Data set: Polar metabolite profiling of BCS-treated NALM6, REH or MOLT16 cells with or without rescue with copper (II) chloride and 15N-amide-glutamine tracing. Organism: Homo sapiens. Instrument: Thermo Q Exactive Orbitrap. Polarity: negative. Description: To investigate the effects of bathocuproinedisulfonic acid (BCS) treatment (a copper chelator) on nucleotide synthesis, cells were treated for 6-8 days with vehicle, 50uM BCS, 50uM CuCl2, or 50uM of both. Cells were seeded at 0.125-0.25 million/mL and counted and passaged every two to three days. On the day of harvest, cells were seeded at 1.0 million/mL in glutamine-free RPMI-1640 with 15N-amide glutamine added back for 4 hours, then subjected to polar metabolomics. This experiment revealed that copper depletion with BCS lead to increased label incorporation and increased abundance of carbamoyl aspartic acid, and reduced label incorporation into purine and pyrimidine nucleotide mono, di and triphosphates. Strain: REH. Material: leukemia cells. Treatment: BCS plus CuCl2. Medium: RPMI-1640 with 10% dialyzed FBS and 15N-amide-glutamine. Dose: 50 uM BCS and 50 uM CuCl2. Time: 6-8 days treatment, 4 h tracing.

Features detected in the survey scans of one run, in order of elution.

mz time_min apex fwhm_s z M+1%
174.042 12.26 2.4e5 14 - -
392.905 12.26 2.2e5 17 - -
438.034 12.26 1.7e5 12 - -
318.047 12.28 2.6e5 15 - -
316.032 12.28 2.1e5 15 1 11
177.005 12.28 1.7e5 23 - -
244.047 12.31 4.3e5 13 1 11
365.037 12.31 4.0e5 16 1 12
124.018 12.31 3.2e5 17 - -
415.956 12.31 3.1e5 14 - -
123.010 12.31 2.4e5 45 - -
372.971 12.35 2.0e5 21 1 17
294.994 12.36 5.1e5 17 - -
212.990 12.36 3.2e5 15 - -
168.992 12.36 2.5e5 14 - -
197.978 12.36 2.4e5 17 - -
257.982 12.38 1.2e6 12 - -
394.987 12.38 1.5e5 20 - -
360.972 12.41 2.4e5 21 - -
289.068 12.41 2.2e5 13 - -
310.989 12.43 5.8e5 15 1 4
361.053 12.43 3.6e5 13 1 16
339.993 12.43 3.1e5 18 - -
309.993 12.43 1.6e5 16 - -
360.069 12.45 2.5e5 15 1 18
388.967 12.46 2.3e5 16 - -
115.042 12.46 1.5e5 93 - -
363.038 12.49 3.3e5 27 - -
477.101 12.49 2.7e5 17 1 21
277.057 12.49 1.7e5 21 - -
106.997 12.51 1.1e6 21 - -
481.978 12.51 5.5e5 15 - -
251.969 12.51 2.1e5 15 - -
251.471 12.51 2.0e5 13 - -
421.064 12.54 3.3e5 17 - -
449.058 12.54 2.1e5 18 1 31
333.047 12.54 1.8e5 29 - -
504.946 12.54 1.6e5 14 - -
219.015 12.54 1.5e5 17 - -
128.037 12.56 1.1e6 27 - -
483.973 12.56 9.9e5 16 - -
108.005 12.56 4.8e5 14 - -
482.976 12.56 4.8e5 17 - -
252.468 12.56 4.7e5 15 - -
505.943 12.56 2.6e5 20 - -
369.000 12.56 1.8e5 18 - -
201.041 12.56 1.7e5 17 - -
122.993 12.59 1.6e6 9 - -
337.042 12.59 4.2e5 27 - -
274.058 12.61 2.8e5 15 - -
129.021 12.61 2.0e6 23 - -
381.049 12.61 1.2e6 15 1 13
382.063 12.61 7.5e5 15 1 13
153.991 12.61 3.0e5 8 - -
359.026 12.61 2.7e5 16 1 7
184.026 12.61 1.9e5 20 - -
110.993 12.64 2.0e6 8 - -
87.009 12.64 6.5e5 8 - -
247.010 12.64 5.2e5 14 - -
380.053 12.64 3.3e5 14 - -
140.037 12.64 3.0e5 15 - -
155.019 12.64 3.0e5 42 - -
166.056 12.64 1.8e5 42 - -
153.947 12.64 1.8e5 6 - -
246.026 12.64 1.7e5 9 - -
336.066 12.64 1.6e5 25 - -
198.019 12.64 1.5e5 6 - -
154.998 12.66 4.9e5 18 - -
360.058 12.66 4.4e5 13 - -
156.002 12.66 3.2e5 17 - -
304.079 12.66 3.0e5 11 - -
156.997 12.66 2.7e5 18 - -
396.971 12.66 1.9e5 6 - -
303.037 12.66 1.6e5 15 - -
197.978 12.69 1.8e6 11 - -
145.016 12.69 1.7e6 18 - -
197.996 12.69 1.6e6 14 - -
198.062 12.69 1.0e6 11 - -
154.986 12.69 4.1e5 12 - -
458.904 12.69 3.5e5 27 - -
154.049 12.69 3.1e5 12 - -
166.016 12.69 2.6e5 14 - -
123.996 12.69 2.2e5 9 - -
151.995 12.71 1.2e6 17 - -
125.004 12.71 8.7e5 18 - -
197.916 12.71 7.6e5 11 - -
98.490 12.71 6.3e5 15 - -
125.996 12.71 5.4e5 17 - -
167.990 12.71 2.4e5 12 - -
460.901 12.71 2.1e5 21 1 32
164.019 12.71 1.8e5 17 - -
124.988 12.71 1.8e5 12 - -
286.920 12.71 1.7e5 65 - -
352.053 12.71 1.6e5 17 - -
122.026 12.71 1.6e5 181 - -
111.996 12.71 1.6e5 15 - -
82.996 12.71 1.6e5 9 - -
108.005 12.74 1.8e6 17 1 9
124.996 12.74 8.0e5 17 - -
168.985 12.74 8.0e5 17 - -
107.993 12.74 7.6e5 14 - -
96.970 12.74 5.1e5 15 - -
125.008 12.74 3.6e5 17 - -
153.988 12.74 2.5e5 11 - -
177.042 12.74 1.8e5 24 - -
440.946 12.74 1.7e5 9 1 9
177.031 12.74 1.6e5 103 - -
123.988 12.74 1.5e5 17 - -
136.996 12.76 1.1e6 18 - -
135.988 12.76 9.1e5 18 - -
219.969 12.76 8.3e5 20 1 10
138.988 12.76 7.7e5 18 - -
418.963 12.76 5.7e5 13 - -
197.973 12.76 4.9e5 17 - -
339.057 12.76 4.7e5 17 - -
139.995 12.76 3.4e5 17 - -
390.069 12.76 3.1e5 17 - -
154.995 12.76 2.9e5 18 - -
259.962 12.76 2.0e5 21 - -
96.004 12.76 1.8e5 15 - -
291.036 12.76 1.7e5 26 - -
372.058 12.78 1.7e5 12 1 11
319.031 12.79 9.1e5 15 1 12
197.913 12.79 8.6e5 11 - -
117.021 12.79 7.7e5 65 - -
185.988 12.79 3.3e5 41 - -
153.948 12.79 2.7e5 14 - -
330.048 12.79 2.2e5 17 1 26
267.073 12.79 2.1e5 13 - -
422.088 12.81 1.7e5 11 - -
138.021 12.81 1.3e6 109 1 8
309.965 12.81 2.1e5 15 1 5
251.042 12.81 2.1e5 17 - -
388.945 12.81 2.0e5 15 - -
331.032 12.81 1.9e5 15 - -
201.983 12.81 1.9e5 75 - -
461.058 12.83 1.0e6 15 1 19
349.042 12.84 3.5e5 14 1 14
116.001 12.84 1.8e5 45 - -
287.042 12.84 1.7e5 14 1 6
378.049 12.86 2.4e5 39 - -
216.016 12.86 1.0e6 41 - -
226.019 12.86 2.6e5 42 - -
259.046 12.86 1.7e5 33 - -
154.050 12.86 1.6e5 9 - -
233.031 12.86 1.6e5 17 - -
257.982 12.88 1.2e6 3 1 13
512.956 12.88 2.3e5 5 - -
375.069 12.89 2.8e5 18 1 30
125.026 12.89 2.7e5 67 - -
337.960 12.89 2.2e5 12 - -
197.997 12.91 7.9e5 8 - -
172.027 12.91 4.2e5 45 - -
154.005 12.91 2.0e5 6 - -
304.032 12.91 1.5e5 9 - -
236.998 12.94 3.5e5 35 - -
212.003 12.94 1.5e5 36 - -
136.042 12.96 1.7e5 372 - -
134.995 12.99 2.9e5 20 - -
238.968 12.99 1.5e5 19 - -
516.966 13.01 1.7e5 24 - -
427.054 13.04 2.7e5 18 1 17
116.989 13.04 1.5e5 8 - -
87.009 13.07 6.0e5 20 - -
96.970 13.07 5.2e5 287 - -
256.956 13.09 1.1e6 20 - -
337.042 13.09 9.4e5 17 - -
138.966 13.09 5.2e5 23 - -
116.989 13.09 1.6e5 18 - -
128.037 13.12 1.1e6 15 - -
221.031 13.12 1.5e5 18 - -
584.093 13.14 1.5e5 19 1 25
116.980 13.14 1.7e5 6 - -
257.982 13.17 1.0e6 3 1 11
293.016 13.17 2.5e5 3 - -
112.990 13.17 2.3e5 38 - -
178.959 13.17 2.1e5 27 - -
522.981 13.19 1.9e5 17 - -
272.969 13.19 1.7e5 18 - -
524.975 13.21 5.9e5 18 1 12
521.985 13.21 5.4e5 18 - -
546.944 13.22 4.2e5 18 1 23
543.953 13.22 3.6e5 18 1 45
580.026 13.22 1.8e5 14 1 21
271.473 13.24 1.7e5 17 - -
315.995 13.26 2.2e5 18 - -
141.021 13.27 6.7e5 20 1 9
339.034 13.29 1.7e5 14 1 18
345.058 13.32 1.0e6 14 1 15
219.015 13.32 6.2e5 17 1 8
99.009 13.34 4.7e5 21 - -
312.037 13.34 4.1e5 18 - -
128.037 13.37 9.2e5 14 - -
349.042 13.37 4.7e5 18 1 13
289.021 13.37 2.0e5 17 1 16
87.009 13.42 4.8e5 239 - -
231.015 13.42 2.5e5 14 1 16
71.014 13.42 1.6e5 359 - -
518.091 13.44 2.0e5 17 1 26
159.031 13.45 2.4e5 14 - -
